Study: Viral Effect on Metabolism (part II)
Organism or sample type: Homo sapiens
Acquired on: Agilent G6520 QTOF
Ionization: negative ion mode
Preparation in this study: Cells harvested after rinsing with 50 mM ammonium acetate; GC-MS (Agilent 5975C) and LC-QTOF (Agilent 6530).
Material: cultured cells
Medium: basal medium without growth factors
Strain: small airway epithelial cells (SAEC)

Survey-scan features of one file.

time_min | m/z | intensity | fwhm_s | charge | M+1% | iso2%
15.13 | 271.024 | 1.8e3 | 10 | - | - | -
15.13 | 205.055 | 1.7e3 | 28 | - | - | -
15.13 | 418.254 | 1.6e3 | 25 | - | - | -
15.13 | 501.266 | 1.2e3 | 16 | - | - | -
15.13 | 327.016 | 1.1e3 | 17 | - | - | -
15.13 | 248.049 | 9.9e2 | 11 | - | - | -
15.15 | 262.076 | 1.5e3 | 36 | - | - | -
15.15 | 420.254 | 1.1e3 | 9 | - | - | -
15.15 | 621.352 | 1.1e3 | 40 | - | - | -
15.15 | 404.233 | 1.0e3 | 9 | - | - | -
15.17 | 450.311 | 1.7e3 | 63 | - | - | -
15.17 | 474.275 | 1.2e3 | 18 | - | - | -
15.17 | 236.862 | 1.1e3 | 60 | - | - | -
15.18 | 274.054 | 2.1e3 | 33 | - | - | -
15.18 | 365.231 | 1.8e3 | 44 | - | - | -
15.18 | 61.989 | 1.7e3 | 41 | - | - | -
15.18 | 502.249 | 1.1e3 | 27 | - | - | -
15.20 | 338.085 | 2.2e3 | 10 | - | - | -
15.20 | 388.970 | 2.1e3 | 31 | - | - | -
15.20 | 463.287 | 1.9e3 | 47 | - | - | -
15.20 | 339.032 | 1.5e3 | 46 | - | - | -
15.20 | 255.023 | 1.3e3 | 20 | - | - | -
15.20 | 462.284 | 1.2e3 | 10 | - | - | -
15.20 | 365.110 | 1.1e3 | 29 | - | - | -
15.20 | 277.058 | 1.0e3 | 19 | - | - | -
15.22 | 230.989 | 1.8e3 | 15 | - | - | -
15.22 | 156.951 | 1.4e3 | 19 | - | - | -
15.22 | 260.107 | 1.1e3 | 8 | - | - | -
15.22 | 406.247 | 1.0e3 | 81 | - | - | -
15.23 | 533.259 | 1.1e3 | 23 | - | - | -
15.25 | 514.299 | 2.5e3 | 44 | - | - | -
15.25 | 188.939 | 2.0e3 | 71 | - | - | -
15.25 | 490.293 | 1.2e3 | 10 | - | - | -
15.25 | 297.198 | 1.1e3 | 14 | - | - | -
15.25 | 286.048 | 1.0e3 | 31 | - | - | -
15.25 | 446.255 | 1.0e3 | 24 | - | - | -
15.27 | 180.992 | 1.6e3 | 91 | - | - | -
15.28 | 609.348 | 1.6e3 | 15 | 1 | 55 | -
15.28 | 361.189 | 1.1e3 | 39 | - | - | -
15.28 | 217.098 | 1.0e3 | 23 | - | - | -
15.30 | 325.019 | 2.2e3 | 44 | - | - | -
15.30 | 330.035 | 1.7e3 | 12 | - | - | -
15.30 | 513.285 | 1.3e3 | 17 | - | - | -
15.30 | 255.026 | 1.2e3 | 20 | - | - | -
15.30 | 404.224 | 1.2e3 | 9 | - | - | -
15.30 | 359.199 | 1.0e3 | 24 | - | - | -
15.32 | 202.054 | 2.4e3 | 9 | - | - | -
15.32 | 271.020 | 1.7e3 | 39 | - | - | -
15.32 | 592.328 | 1.1e3 | 79 | - | - | -
15.32 | 499.279 | 9.9e2 | 31 | - | - | -
15.33 | 245.111 | 1.4e3 | 12 | - | - | -
15.35 | 313.053 | 2.3e3 | 12 | - | - | -
15.35 | 174.956 | 1.9e3 | 77 | - | - | -
15.35 | 583.342 | 1.5e3 | 32 | - | - | -
15.35 | 262.074 | 1.5e3 | 10 | - | - | -
15.35 | 475.296 | 1.4e3 | 7 | - | - | -
15.35 | 203.066 | 1.4e3 | 15 | - | - | -
15.35 | 271.078 | 1.2e3 | 10 | - | - | -
15.35 | 474.268 | 1.2e3 | 22 | - | - | -
15.35 | 327.012 | 1.0e3 | 9 | - | - | -
15.35 | 423.279 | 1.0e3 | 8 | - | - | -
15.37 | 351.013 | 2.9e3 | 12 | - | - | -
15.37 | 196.995 | 2.2e3 | 48 | - | - | -
15.37 | 366.989 | 1.6e3 | 12 | - | - | -
15.37 | 263.105 | 1.4e3 | 27 | - | - | -
15.37 | 261.127 | 1.4e3 | 31 | - | - | -
15.37 | 195.034 | 1.3e3 | 23 | - | - | -
15.38 | 202.056 | 1.9e3 | 14 | - | - | -
15.38 | 192.070 | 1.4e3 | 39 | - | - | -
15.38 | 288.972 | 1.2e3 | 8 | - | - | -
15.38 | 419.252 | 1.1e3 | 8 | - | - | -
15.40 | 128.035 | 2.4e3 | 10 | - | - | -
15.40 | 275.106 | 1.8e3 | 47 | - | - | -
15.40 | 565.319 | 1.1e3 | 52 | - | - | -
15.40 | 327.016 | 9.8e2 | 10 | - | - | -
15.42 | 288.976 | 1.4e3 | 24 | - | - | -
15.42 | 146.045 | 1.2e3 | 6 | - | - | -
15.43 | 144.067 | 2.7e3 | 8 | - | - | -
15.43 | 247.986 | 2.1e3 | 8 | - | - | -
15.43 | 78.960 | 2.1e3 | 9 | - | - | -
15.43 | 460.306 | 1.3e3 | 49 | - | - | -
15.43 | 192.018 | 1.1e3 | 10 | - | - | -
15.45 | 170.045 | 1.6e3 | 9 | - | - | -
15.45 | 608.383 | 1.4e3 | 161 | - | - | -
15.45 | 120.981 | 1.4e3 | 9 | - | - | -
15.45 | 517.284 | 1.1e3 | 8 | - | - | -
15.45 | 254.019 | 1.1e3 | 20 | - | - | -
15.45 | 497.271 | 1.0e3 | 11 | - | - | -
15.47 | 130.052 | 2.5e3 | 8 | - | - | -
15.47 | 96.970 | 1.6e3 | 10 | - | - | -
15.47 | 218.069 | 1.3e3 | 8 | - | - | -
15.47 | 271.083 | 1.3e3 | 86 | - | - | -
15.47 | 272.150 | 1.3e3 | 12 | - | - | -
15.47 | 351.090 | 1.3e3 | 12 | - | - | -
15.48 | 174.957 | 1.9e3 | 56 | - | - | -
15.48 | 191.057 | 1.1e3 | 12 | - | - | -
15.48 | 592.334 | 1.1e3 | 10 | 1 | 59 | -
15.50 | 210.914 | 1.9e3 | 44 | - | - | -
15.50 | 205.062 | 1.8e3 | 6 | - | - | -
15.50 | 173.043 | 1.5e3 | 7 | - | - | -
